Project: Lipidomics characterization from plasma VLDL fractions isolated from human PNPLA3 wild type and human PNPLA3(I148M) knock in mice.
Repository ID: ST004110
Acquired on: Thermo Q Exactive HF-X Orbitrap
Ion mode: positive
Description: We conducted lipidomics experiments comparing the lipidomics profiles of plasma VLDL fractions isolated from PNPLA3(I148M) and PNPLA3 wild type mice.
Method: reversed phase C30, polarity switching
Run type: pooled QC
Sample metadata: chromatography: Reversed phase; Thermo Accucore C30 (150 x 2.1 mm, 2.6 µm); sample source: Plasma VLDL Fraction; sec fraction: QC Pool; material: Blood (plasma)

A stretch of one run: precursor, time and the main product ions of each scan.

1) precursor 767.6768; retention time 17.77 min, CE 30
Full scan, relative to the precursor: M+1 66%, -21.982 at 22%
ions = [
    (62.0437, 2),
    (83.0607, 100),
    (111.0918, 2),
    (384.3250, 4),
    (386.3403, 7),
    (417.3626, 2),
    (492.9057, 2),
    (669.3040, 2),
    (707.8391, 4),
    (751.6805, 2)
]

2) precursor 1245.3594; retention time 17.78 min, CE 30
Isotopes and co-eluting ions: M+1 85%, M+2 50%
ions = [
    (100.1123, 41),
    (211.9509, 100),
    (239.0945, 15),
    (359.0282, 16),
    (364.3574, 17),
    (381.3826, 95),
    (382.3858, 16),
    (634.7143, 13),
    (645.6291, 40),
    (699.3545, 12),
    (726.0258, 12),
    (853.9932, 13),
    (1090.2222, 15),
    (1219.2275, 13)
]

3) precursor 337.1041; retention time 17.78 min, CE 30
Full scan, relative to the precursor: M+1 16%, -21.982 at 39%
ions = [
    (81.0880, 18),
    (149.0885, 18),
    (211.9327, 88),
    (211.9476, 100),
    (211.9584, 29),
    (337.1037, 82)
]

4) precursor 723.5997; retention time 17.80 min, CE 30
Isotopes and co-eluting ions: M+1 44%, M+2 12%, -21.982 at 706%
ions = [
    (57.0705, 1),
    (83.0607, 1),
    (105.9341, 1),
    (258.8084, 1),
    (303.2323, 1),
    (340.1269, 1),
    (382.3145, 1),
    (495.2642, 3),
    (507.1429, 1),
    (519.0066, 1),
    (650.8743, 1),
    (676.9500, 1),
    (701.5429, 2),
    (723.5988, 100)
]

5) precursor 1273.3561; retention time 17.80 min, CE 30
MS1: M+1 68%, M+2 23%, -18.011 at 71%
ions = [
    (189.2296, 75),
    (278.7828, 78),
    (350.0984, 90),
    (396.1798, 85),
    (699.1834, 100),
    (951.7354, 79),
    (1066.3798, 83)
]

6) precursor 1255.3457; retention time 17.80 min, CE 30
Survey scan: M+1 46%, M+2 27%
ions = [
    (89.1224, 57),
    (156.8777, 50),
    (167.2156, 67),
    (187.9394, 54),
    (200.0714, 60),
    (438.7481, 65),
    (631.3572, 56),
    (707.1752, 100),
    (763.1189, 74),
    (783.8454, 66)
]

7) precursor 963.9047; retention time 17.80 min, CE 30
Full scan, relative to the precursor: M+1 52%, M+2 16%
ions = [
    (83.0859, 3),
    (100.1122, 39),
    (364.3566, 29),
    (381.3542, 4),
    (381.3828, 100),
    (384.3250, 2),
    (553.8745, 2),
    (645.6263, 36),
    (668.4061, 2),
    (872.7165, 2)
]

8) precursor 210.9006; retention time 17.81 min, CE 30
ions = [
    (71.0496, 16),
    (105.0035, 20),
    (105.0235, 15),
    (105.0336, 34),
    (110.0089, 20),
    (128.0193, 100),
    (147.0500, 55),
    (149.0595, 65)
]

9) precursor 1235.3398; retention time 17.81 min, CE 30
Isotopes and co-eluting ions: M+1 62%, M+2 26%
ions = [
    (103.9900, 41),
    (148.1034, 51),
    (161.8367, 46),
    (277.3106, 49),
    (287.3309, 46),
    (335.8728, 42),
    (352.1555, 49),
    (418.4831, 51),
    (676.8934, 50),
    (699.3713, 100),
    (857.6830, 51),
    (858.6107, 50)
]

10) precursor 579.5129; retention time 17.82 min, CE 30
ions = [
    (55.0722, 43),
    (57.0704, 45),
    (69.0453, 58),
    (81.0703, 63),
    (93.0368, 61),
    (95.0858, 100),
    (135.9248, 51),
    (237.0086, 48),
    (307.6661, 53),
    (424.9685, 54),
    (488.9376, 50),
    (495.4493, 51),
    (542.0934, 56),
    (579.5150, 55)
]

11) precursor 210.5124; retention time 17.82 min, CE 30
ions = [
    (74.9126, 25),
    (103.9145, 30),
    (104.9395, 38),
    (128.0190, 60),
    (131.8273, 27),
    (147.0497, 51),
    (168.0764, 100),
    (179.0636, 26),
    (184.1873, 28),
    (192.1111, 29),
    (193.1331, 59)
]

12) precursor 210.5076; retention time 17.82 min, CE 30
ions = [
    (128.0194, 51),
    (152.9792, 35),
    (168.0766, 100),
    (193.1332, 52),
    (193.8896, 25)
]

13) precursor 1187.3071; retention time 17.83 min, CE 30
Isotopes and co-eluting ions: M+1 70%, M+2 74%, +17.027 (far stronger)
ions = [
    (91.0577, 43),
    (149.0446, 46),
    (167.0551, 72),
    (221.0839, 32),
    (225.0423, 65),
    (239.0943, 87),
    (285.0089, 45),
    (299.0609, 100),
    (300.0612, 29),
    (344.9752, 19),
    (355.0690, 31),
    (359.0274, 71),
    (360.0279, 25),
    (361.0248, 20)
]

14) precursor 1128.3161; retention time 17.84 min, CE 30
ions = [
    (91.0576, 31),
    (149.0446, 31),
    (167.0550, 67),
    (221.0839, 32),
    (225.0424, 73),
    (239.0944, 99),
    (281.0509, 13),
    (285.0093, 43),
    (299.0610, 100),
    (341.0175, 16),
    (344.9762, 15),
    (355.0693, 58),
    (359.0275, 69),
    (699.3330, 11)
]

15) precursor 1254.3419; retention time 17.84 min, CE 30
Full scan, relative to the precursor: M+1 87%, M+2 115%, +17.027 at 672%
ions = [
    (106.9121, 100),
    (120.8372, 74),
    (186.9118, 73),
    (212.2272, 66),
    (228.1845, 81),
    (426.2460, 85),
    (451.1745, 71),
    (460.6809, 78),
    (556.4859, 79),
    (705.7826, 91),
    (832.0574, 85)
]

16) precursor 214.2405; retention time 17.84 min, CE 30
ions = [
    (77.1019, 16),
    (95.0859, 17),
    (181.0347, 20),
    (191.0238, 100),
    (199.2070, 22)
]

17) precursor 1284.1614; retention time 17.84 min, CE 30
ions = [
    (97.0763, 100),
    (98.0796, 7),
    (210.0936, 3),
    (210.1061, 6),
    (384.3251, 9),
    (385.3288, 3),
    (401.3512, 3)
]

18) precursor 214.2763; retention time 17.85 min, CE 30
ions = [
    (83.8770, 22),
    (97.9641, 20),
    (142.8986, 22),
    (148.0448, 21),
    (161.1327, 25),
    (191.0232, 100)
]

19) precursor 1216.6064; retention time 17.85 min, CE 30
ions = [
    (91.0577, 32),
    (149.0445, 33),
    (167.0552, 55),
    (221.0842, 26),
    (225.0423, 48),
    (239.0943, 100),
    (281.0506, 14),
    (285.0090, 33),
    (299.0607, 97),
    (341.0186, 14),
    (344.9767, 16),
    (355.0693, 38),
    (359.0276, 68),
    (705.9543, 23)
]

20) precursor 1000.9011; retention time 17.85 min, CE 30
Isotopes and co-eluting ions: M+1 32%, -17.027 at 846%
ions = [
    (210.1803, 100),
    (261.8521, 6),
    (279.8448, 6),
    (330.3903, 8),
    (373.2101, 6),
    (384.3253, 63),
    (401.3516, 26),
    (438.1183, 7),
    (537.4933, 6),
    (807.3913, 7),
    (901.7560, 7),
    (923.2849, 8)
]

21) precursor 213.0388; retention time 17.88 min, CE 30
ions = [
    (64.9873, 34),
    (88.0760, 100),
    (171.0137, 35)
]

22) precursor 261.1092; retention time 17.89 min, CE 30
ions = [
    (51.0232, 12),
    (77.8832, 11),
    (97.0716, 13),
    (111.0033, 12),
    (127.8625, 15),
    (155.0698, 17),
    (173.0807, 30),
    (173.1164, 12),
    (213.2164, 14),
    (213.2384, 64),
    (261.1090, 100)
]

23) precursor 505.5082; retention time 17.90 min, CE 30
ions = [
    (53.9019, 5),
    (69.0452, 40),
    (72.9676, 6),
    (89.0117, 5),
    (112.9602, 5),
    (137.9753, 5),
    (141.1051, 5),
    (213.7540, 11),
    (213.7666, 20),
    (315.7293, 5),
    (331.8910, 6),
    (390.1966, 5),
    (489.2099, 5),
    (505.5076, 100)
]

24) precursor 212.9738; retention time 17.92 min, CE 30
ions = [
    (56.9591, 36),
    (85.0538, 35),
    (88.0761, 100),
    (153.0907, 38),
    (171.0135, 40),
    (196.9375, 39)
]

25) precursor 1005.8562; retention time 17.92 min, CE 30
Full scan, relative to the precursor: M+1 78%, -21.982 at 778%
ions = [
    (174.2193, 6),
    (348.3902, 7),
    (357.0621, 8),
    (392.9177, 8),
    (535.1535, 7),
    (705.5885, 88),
    (979.5707, 7),
    (1005.8553, 100)
]

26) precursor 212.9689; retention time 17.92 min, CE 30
ions = [
    (88.0762, 100),
    (110.9832, 50),
    (111.0554, 53),
    (153.1016, 69),
    (155.0806, 64),
    (171.0133, 83),
    (203.0751, 50)
]

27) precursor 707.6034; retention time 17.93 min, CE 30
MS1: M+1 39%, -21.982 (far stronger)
ions = [
    (69.0453, 12),
    (82.8683, 5),
    (143.1517, 6),
    (154.1879, 4),
    (174.0363, 6),
    (188.1809, 5),
    (256.9124, 6),
    (294.1495, 6),
    (319.0193, 6),
    (417.8628, 6),
    (602.1809, 5),
    (699.3136, 5),
    (699.3760, 6),
    (707.6026, 100)
]

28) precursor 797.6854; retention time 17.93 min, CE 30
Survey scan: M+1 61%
ions = [
    (97.0762, 100),
    (707.7813, 3)
]

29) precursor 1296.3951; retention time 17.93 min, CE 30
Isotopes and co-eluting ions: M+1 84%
ions = [
    (111.0918, 100),
    (117.0694, 8),
    (329.7776, 7),
    (384.3256, 28),
    (385.3269, 11),
    (386.3306, 11),
    (391.2583, 8),
    (401.3520, 9),
    (402.3553, 11),
    (412.3525, 8),
    (698.9797, 11),
    (839.0388, 8),
    (877.5854, 9)
]

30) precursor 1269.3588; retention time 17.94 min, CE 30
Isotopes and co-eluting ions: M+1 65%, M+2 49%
ions = [
    (294.2587, 15),
    (384.3257, 100),
    (385.3069, 13),
    (385.3278, 100),
    (386.3309, 41),
    (401.3522, 29),
    (402.3549, 36),
    (403.3584, 14),
    (426.1389, 13),
    (706.2874, 25),
    (706.3441, 22),
    (803.6647, 13),
    (877.1524, 14),
    (1171.7314, 14)
]

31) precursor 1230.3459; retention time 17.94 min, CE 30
ions = [
    (91.0577, 39),
    (149.0448, 35),
    (167.0548, 50),
    (225.0425, 46),
    (239.0947, 61),
    (281.0522, 30),
    (284.9270, 25),
    (285.0094, 72),
    (286.0097, 30),
    (299.0616, 100),
    (355.0695, 62),
    (359.0276, 100),
    (475.9413, 31),
    (992.6023, 24)
]

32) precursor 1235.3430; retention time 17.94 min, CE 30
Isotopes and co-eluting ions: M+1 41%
ions = [
    (97.0318, 62),
    (143.9819, 54),
    (240.2767, 59),
    (288.7827, 61),
    (328.1905, 59),
    (391.7328, 61),
    (434.2185, 63),
    (490.9923, 64),
    (585.0988, 64),
    (698.9952, 68),
    (708.1677, 100),
    (869.5157, 65),
    (974.1415, 65)
]

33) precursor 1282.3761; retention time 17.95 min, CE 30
ions = [
    (97.0763, 100),
    (98.0796, 5)
]

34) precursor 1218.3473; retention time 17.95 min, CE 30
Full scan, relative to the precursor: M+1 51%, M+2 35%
ions = [
    (91.0577, 35),
    (149.0447, 31),
    (167.0551, 53),
    (221.0845, 38),
    (225.0425, 71),
    (239.0945, 92),
    (285.0102, 26),
    (299.0611, 100),
    (300.0624, 39),
    (301.0586, 29),
    (355.0696, 48),
    (359.0276, 72),
    (361.0259, 26),
    (707.0858, 32)
]

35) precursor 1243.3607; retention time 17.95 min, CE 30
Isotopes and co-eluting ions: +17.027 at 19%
ions = [
    (96.0556, 8),
    (110.2866, 7),
    (166.3312, 7),
    (210.3437, 22),
    (210.3563, 100),
    (275.9058, 9),
    (302.5651, 15),
    (558.0397, 8)
]

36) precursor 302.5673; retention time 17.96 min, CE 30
ions = [
    (121.9350, 83),
    (132.0960, 79),
    (140.0337, 90),
    (161.8429, 94),
    (173.0808, 100),
    (194.9102, 87),
    (202.9025, 77)
]

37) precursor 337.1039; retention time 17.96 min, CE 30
ions = [
    (89.0599, 49),
    (98.1347, 26),
    (178.1338, 26),
    (216.0939, 28),
    (337.1049, 100)
]

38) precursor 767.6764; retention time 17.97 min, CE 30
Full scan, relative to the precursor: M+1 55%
ions = [
    (83.0608, 100),
    (105.0702, 3),
    (111.0917, 3),
    (112.0701, 2),
    (285.1077, 2),
    (366.0375, 2),
    (384.3244, 3),
    (386.3417, 9),
    (525.1849, 2),
    (536.0787, 2),
    (699.7038, 2)
]

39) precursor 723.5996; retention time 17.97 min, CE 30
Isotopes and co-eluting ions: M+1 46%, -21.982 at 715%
ions = [
    (51.8973, 1),
    (59.0609, 2),
    (60.0812, 2),
    (93.0278, 1),
    (144.1725, 1),
    (153.8120, 1),
    (251.2178, 1),
    (265.8839, 1),
    (269.1467, 1),
    (495.2649, 3),
    (521.8992, 1),
    (603.4919, 1),
    (701.6738, 2),
    (723.5994, 100)
]

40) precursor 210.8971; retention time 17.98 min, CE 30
ions = [
    (86.9933, 24),
    (88.9272, 19),
    (95.8773, 20),
    (105.0338, 41),
    (110.0088, 31),
    (128.0192, 100),
    (147.0502, 35),
    (149.0598, 75),
    (169.0347, 27),
    (170.0665, 34)
]

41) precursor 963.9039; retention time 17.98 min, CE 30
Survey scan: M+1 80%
ions = [
    (100.1123, 38),
    (117.1387, 2),
    (230.8054, 2),
    (364.3568, 28),
    (376.1852, 2),
    (381.3828, 100),
    (384.3261, 2),
    (645.5698, 2),
    (645.6279, 39),
    (645.6879, 3),
    (692.5997, 2),
    (701.8147, 4)
]

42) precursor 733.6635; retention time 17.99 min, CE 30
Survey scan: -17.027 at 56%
ions = [
    (69.0452, 43),
    (89.0601, 58),
    (97.0762, 62),
    (120.9953, 37),
    (133.0857, 59),
    (186.1249, 31),
    (267.1523, 32),
    (383.2116, 32),
    (384.3251, 44),
    (385.3280, 100),
    (401.3505, 43),
    (620.2684, 33),
    (700.3613, 35),
    (720.5851, 32)
]

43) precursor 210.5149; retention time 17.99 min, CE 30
ions = [
    (56.9284, 33),
    (59.0496, 38),
    (128.0193, 77),
    (137.8515, 36),
    (168.0768, 100),
    (169.0345, 34),
    (193.1339, 51)
]

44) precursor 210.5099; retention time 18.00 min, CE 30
ions = [
    (52.9922, 24),
    (75.0505, 34),
    (105.0339, 27),
    (128.0192, 80),
    (147.0500, 39),
    (147.8592, 29),
    (149.0598, 59),
    (162.0179, 31),
    (168.0765, 100),
    (193.1336, 59),
    (198.2284, 28)
]

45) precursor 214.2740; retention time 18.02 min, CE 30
ions = [
    (95.0858, 72),
    (154.1223, 63),
    (161.1323, 65),
    (172.0195, 40),
    (183.1182, 47),
    (191.0237, 100),
    (201.0125, 53)
]

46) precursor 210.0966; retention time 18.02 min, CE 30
ions = [
    (60.9105, 15),
    (100.9601, 12),
    (107.8519, 13),
    (153.0419, 12),
    (168.0762, 100),
    (193.1332, 17),
    (203.2190, 14)
]

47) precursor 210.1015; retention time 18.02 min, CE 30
ions = [
    (59.0497, 15),
    (93.9504, 13),
    (168.0765, 100),
    (193.1327, 18)
]

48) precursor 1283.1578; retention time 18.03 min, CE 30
ions = [
    (97.0762, 100),
    (98.0797, 4),
    (384.3248, 19),
    (401.3524, 9),
    (708.6235, 3)
]

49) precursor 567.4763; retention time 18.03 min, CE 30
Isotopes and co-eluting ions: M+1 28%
ions = [
    (59.0161, 8),
    (69.0452, 30),
    (71.0859, 12),
    (93.0369, 8),
    (97.1017, 8),
    (109.8559, 8),
    (158.0445, 9),
    (446.0778, 8),
    (476.5273, 10),
    (503.8257, 9),
    (567.4788, 100)
]

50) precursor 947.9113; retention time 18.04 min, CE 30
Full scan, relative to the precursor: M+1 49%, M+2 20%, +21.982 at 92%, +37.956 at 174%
ions = [
    (100.1123, 53),
    (255.0591, 4),
    (256.9621, 4),
    (364.3561, 31),
    (366.3710, 7),
    (381.3832, 100),
    (383.3994, 17),
    (384.3246, 11),
    (444.9515, 4),
    (574.1891, 4),
    (645.6297, 22),
    (647.6422, 11),
    (649.4408, 4),
    (701.6361, 5)
]

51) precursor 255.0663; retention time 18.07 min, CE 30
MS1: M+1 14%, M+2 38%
ions = [
    (66.0359, 7),
    (121.9659, 7),
    (123.9646, 8),
    (128.8646, 8),
    (149.1436, 7),
    (171.0136, 9),
    (177.0080, 62),
    (187.9014, 14),
    (188.0455, 7),
    (191.0235, 11),
    (231.8911, 7),
    (255.0659, 100)
]

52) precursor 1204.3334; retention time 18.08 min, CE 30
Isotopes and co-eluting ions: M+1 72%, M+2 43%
ions = [
    (91.0577, 30),
    (149.0445, 40),
    (167.0551, 61),
    (221.0838, 34),
    (225.0423, 66),
    (239.0943, 86),
    (285.0088, 35),
    (299.0609, 100),
    (300.0613, 26),
    (301.0576, 18),
    (355.0690, 41),
    (359.0274, 66),
    (360.0277, 25),
    (361.0247, 19)
]

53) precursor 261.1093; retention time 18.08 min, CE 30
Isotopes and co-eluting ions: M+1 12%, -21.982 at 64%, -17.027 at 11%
ions = [
    (62.0184, 14),
    (75.0696, 12),
    (89.0600, 13),
    (127.0753, 14),
    (131.0578, 13),
    (155.0700, 27),
    (173.0807, 46),
    (187.9072, 13),
    (204.8112, 13),
    (261.1089, 100)
]

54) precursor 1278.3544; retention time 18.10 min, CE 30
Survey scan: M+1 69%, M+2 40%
ions = [
    (149.0446, 40),
    (167.0550, 59),
    (221.0839, 38),
    (225.0424, 64),
    (239.0943, 100),
    (240.0943, 18),
    (285.0088, 35),
    (299.0609, 91),
    (300.0609, 21),
    (344.9755, 18),
    (355.0689, 45),
    (356.0685, 20),
    (359.0273, 59),
    (360.0279, 21)
]

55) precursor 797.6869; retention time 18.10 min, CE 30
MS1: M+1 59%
ions = [
    (97.0763, 100)
]

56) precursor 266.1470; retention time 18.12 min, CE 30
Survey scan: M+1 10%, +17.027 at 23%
ions = [
    (79.9454, 8),
    (173.9312, 8),
    (188.9570, 10),
    (202.9973, 7),
    (221.1257, 100),
    (239.2913, 9),
    (266.1470, 79)
]

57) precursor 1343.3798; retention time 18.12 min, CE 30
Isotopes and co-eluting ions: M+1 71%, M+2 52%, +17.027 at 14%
ions = [
    (131.9803, 36),
    (290.2523, 42),
    (325.9521, 42),
    (708.4436, 100),
    (767.1902, 45)
]

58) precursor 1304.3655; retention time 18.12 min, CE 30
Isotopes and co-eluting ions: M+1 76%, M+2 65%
ions = [
    (185.1319, 58),
    (299.0605, 73),
    (341.1658, 51),
    (386.6621, 56),
    (415.9798, 57),
    (499.6526, 62),
    (579.3392, 61),
    (698.4589, 56),
    (707.9935, 100),
    (1117.1036, 63),
    (1128.5354, 61),
    (1292.1481, 61)
]

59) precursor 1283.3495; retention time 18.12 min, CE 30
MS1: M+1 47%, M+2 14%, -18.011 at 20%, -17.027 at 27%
ions = [
    (149.0446, 64),
    (167.0551, 88),
    (221.0840, 41),
    (225.0423, 72),
    (239.0943, 100),
    (240.0942, 41),
    (241.0907, 63),
    (299.0609, 84),
    (300.0618, 49),
    (301.0578, 74),
    (302.0584, 40),
    (360.0276, 41),
    (361.0250, 47),
    (384.3252, 60)
]

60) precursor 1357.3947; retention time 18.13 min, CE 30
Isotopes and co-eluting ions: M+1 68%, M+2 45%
ions = [
    (97.0762, 100),
    (98.0796, 5),
    (210.0703, 10),
    (210.0832, 10)
]
